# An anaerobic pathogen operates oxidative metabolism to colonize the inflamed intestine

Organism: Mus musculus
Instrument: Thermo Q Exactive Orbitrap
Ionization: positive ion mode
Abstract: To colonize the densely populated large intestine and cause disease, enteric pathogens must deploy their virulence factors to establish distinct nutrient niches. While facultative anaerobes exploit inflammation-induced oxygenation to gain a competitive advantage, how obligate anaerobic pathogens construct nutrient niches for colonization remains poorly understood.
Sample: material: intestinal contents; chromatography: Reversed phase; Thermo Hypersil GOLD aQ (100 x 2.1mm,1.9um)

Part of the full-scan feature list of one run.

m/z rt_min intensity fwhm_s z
438.2850 13.39 8.8e5 2 1
83.0609 13.39 1.7e6 6 -
326.2325 13.39 1.3e6 3 1
347.2428 13.42 3.5e6 2 1
364.2693 13.42 2.9e6 3 1
369.2248 13.42 2.5e6 2 1
392.3006 13.42 1.2e6 3 1
311.2216 13.42 9.2e5 3 1
118.0862 13.42 2.5e6 6 -
83.0609 13.42 1.8e6 7 1
74.0964 13.43 8.9e5 9 -
118.0862 13.45 2.5e6 6 -
84.0812 13.54 9.1e6 2 -
205.1435 13.55 9.5e5 4 1
74.0964 13.57 8.9e5 4 -
307.1440 13.57 8.8e5 2 1
355.2453 13.59 2.9e6 3 1
118.0862 13.59 2.6e6 2 -
297.2424 13.59 1.3e6 2 1
315.2529 13.59 1.1e6 2 1
350.2899 13.59 9.9e5 2 1
957.5050 13.60 2.9e6 3 1
378.3212 13.60 2.4e6 3 1
83.0609 13.60 2.0e6 4 -
506.2783 13.60 5.1e6 2 1
408.3107 13.60 2.8e6 2 1
118.0861 13.60 2.6e6 2 -
373.2736 13.60 1.7e6 2 1
74.0964 13.60 9.8e5 1 -
562.3043 13.62 9.3e5 2 1
74.0964 13.63 9.0e5 1 -
830.2086 13.63 8.9e5 3 2
226.1801 13.64 5.0e6 3 1
289.2485 13.64 3.4e6 3 1
266.1726 13.64 1.6e6 3 1
214.1801 13.66 1.4e6 8 1
90.5262 13.68 8.3e5 2 -
84.0812 13.69 9.0e6 1 1
337.1544 13.72 1.3e6 3 1
118.0861 13.74 2.4e6 4 -
246.2427 13.74 1.4e6 3 1
74.0964 13.77 9.8e5 9 -
118.0861 13.80 2.5e6 4 -
193.1588 13.80 1.6e6 3 1
74.0964 13.82 8.8e5 2 -
376.3056 13.84 1.1e6 3 1
348.2743 13.84 4.0e6 3 1
118.0861 13.84 2.6e6 3 -
353.2296 13.84 1.1e6 3 1
74.0964 13.85 9.5e5 1 -
262.2376 13.91 1.5e6 3 1
83.0609 13.93 1.5e6 2 -
269.0807 13.95 3.3e6 3 1
118.0861 13.95 2.6e6 7 -
74.0964 14.00 9.5e5 8 -
118.0861 14.02 2.5e6 2 -
118.0861 14.05 2.6e6 2 -
118.0861 14.09 2.5e6 2 -
299.0913 14.10 1.4e6 3 1
118.0861 14.11 2.6e6 3 -
517.3306 14.12 2.9e6 2 1
74.0964 14.13 1.0e6 8 -
326.2325 14.13 8.8e5 3 1
83.0609 14.14 2.0e6 17 -
118.0861 14.19 2.6e6 4 -
394.2257 14.21 1.7e6 5 1
90.5262 14.22 8.4e5 3 -
118.0861 14.22 2.5e6 2 -
517.3306 14.22 1.1e6 3 1
84.0812 14.23 9.0e6 1 -
74.0964 14.26 1.1e6 7 -
391.2841 14.27 4.9e6 3 1
118.0861 14.27 2.7e6 3 -
373.2736 14.27 2.3e6 3 1
431.2767 14.27 1.5e6 2 1
74.0964 14.27 1.1e6 2 -
839.5640 14.27 9.3e5 2 1
379.2954 14.28 2.1e6 2 1
84.0812 14.31 8.8e6 1 -
118.0861 14.32 2.5e6 3 -
74.0964 14.33 1.3e6 6 -
83.0608 14.35 1.7e6 2 1
466.3162 14.37 9.5e5 3 1
118.0861 14.37 2.3e6 2 -
74.0964 14.40 1.9e6 1 -
553.2940 14.40 1.6e6 2 1
84.0812 14.41 8.9e6 1 -
118.0861 14.41 2.5e6 2 -
83.0608 14.41 1.7e6 2 -
74.0964 14.42 1.8e6 2 -
118.0861 14.43 2.5e6 2 -
84.0812 14.46 8.5e6 1 -
74.0964 14.46 1.7e6 11 -
83.0608 14.50 1.9e6 6 -
118.0861 14.50 2.4e6 3 -
84.0812 14.51 9.1e6 1 -
158.1540 14.54 4.1e6 4 1
118.0861 14.55 2.4e6 3 -
615.1795 14.55 1.0e6 2 1
118.0861 14.59 2.4e6 2 -
273.2535 14.60 4.3e6 8 1
250.1777 14.60 2.7e6 7 1
279.0933 14.62 2.9e6 3 1
118.0862 14.64 2.4e6 2 -
83.0608 14.65 2.1e6 8 -
340.2481 14.66 1.2e6 2 1
118.0861 14.66 2.9e6 2 1
981.5025 14.67 8.5e5 3 1
959.5205 14.67 7.6e6 3 1
84.0812 14.69 9.1e6 1 -
74.0964 14.70 1.2e6 8 -
90.5262 14.72 8.3e5 2 -
84.0812 14.76 9.2e6 1 -
118.0861 14.76 2.4e6 1 -
84.0812 14.77 8.6e6 1 -
74.0964 14.77 1.2e6 4 -
83.0608 14.79 2.2e6 4 -
300.2168 14.79 1.3e6 3 1
80.0498 14.79 8.3e5 8 -
118.0861 14.80 2.9e6 5 -
441.3726 14.80 1.9e6 4 1
255.1590 14.80 1.7e6 3 1
423.3619 14.80 1.3e6 4 1
599.3941 14.80 8.4e5 3 1
272.1855 14.81 2.1e6 3 1
965.5077 14.83 2.1e6 4 1
104.8342 14.83 1.6e6 1 -
797.4679 14.83 1.0e6 3 1
104.9457 14.83 8.5e5 3 -
83.0609 14.83 2.4e6 16 -
80.0498 14.85 9.2e5 8 -
118.0861 14.86 3.0e6 1 -
90.5262 14.86 8.2e5 1 -
84.0812 14.89 8.4e6 1 -
235.1693 14.90 1.6e6 3 1
84.0812 14.92 8.9e6 1 -
373.2736 14.94 2.3e6 3 1
355.2629 14.94 1.2e6 3 1
546.3096 14.96 1.2e6 3 1
80.0498 14.96 8.3e5 4 -
84.0813 14.98 8.2e6 1 -
441.3727 15.03 4.3e6 3 1
423.3620 15.03 2.9e6 3 1
118.0861 15.03 2.8e6 6 -
605.4412 15.03 1.1e6 3 1
599.3942 15.03 1.6e6 3 1
635.4153 15.03 1.5e6 3 1
935.4972 15.03 1.5e6 3 1
767.4575 15.03 1.4e6 3 1
617.4048 15.03 1.3e6 3 1
781.4732 15.03 9.8e5 3 1
74.0964 15.04 1.1e6 3 -
90.5262 15.04 8.4e5 3 -
84.0813 15.04 8.7e6 1 1
358.2586 15.04 1.1e6 2 1
295.1904 15.04 8.2e5 3 1
797.4680 15.08 7.1e6 3 1
118.0861 15.08 2.7e6 1 -
819.4499 15.08 1.4e6 3 1
74.0964 15.10 1.0e6 6 -
80.0498 15.10 9.0e5 1 -
84.0812 15.11 9.2e6 2 -
118.0861 15.13 2.5e6 1 -
84.0812 15.14 8.7e6 1 -
343.2954 15.15 3.3e6 3 1
84.0812 15.15 8.8e6 1 -
118.0861 15.15 2.5e6 2 -
230.2479 15.16 1.5e6 3 1
118.0861 15.18 2.5e6 3 -
74.0964 15.18 1.0e6 6 -
767.4572 15.20 2.3e6 2 1
290.2688 15.21 7.4e6 3 1
83.0609 15.22 1.9e6 2 -
118.0862 15.25 2.5e6 2 -
84.0812 15.25 8.9e6 2 -
432.2380 15.25 1.6e6 3 1
404.2067 15.26 1.6e6 3 1
83.0609 15.28 1.8e6 3 -
118.0861 15.28 2.5e6 2 -
84.0812 15.29 8.3e6 1 -
84.0812 15.30 8.9e6 3 -
118.0862 15.31 2.3e6 2 -
118.0861 15.32 2.5e6 2 -
288.2532 15.32 9.4e5 3 1
74.0964 15.32 1.0e6 4 -
83.0608 15.33 1.3e6 2 -
84.0812 15.34 8.7e6 1 -
83.0609 15.34 2.0e6 3 -
84.0812 15.36 8.9e6 3 -
84.0812 15.39 8.9e6 3 -
118.0861 15.39 2.3e6 4 -
83.0609 15.39 1.9e6 2 -
83.0609 15.42 1.7e6 2 -
84.0812 15.42 7.9e6 1 -
80.0498 15.42 8.9e5 22 -
200.2373 15.42 8.4e5 3 1
118.0861 15.43 2.3e6 2 -
336.1804 15.43 1.6e6 3 1
74.0964 15.43 1.1e6 6 -
319.1539 15.43 9.6e5 3 1
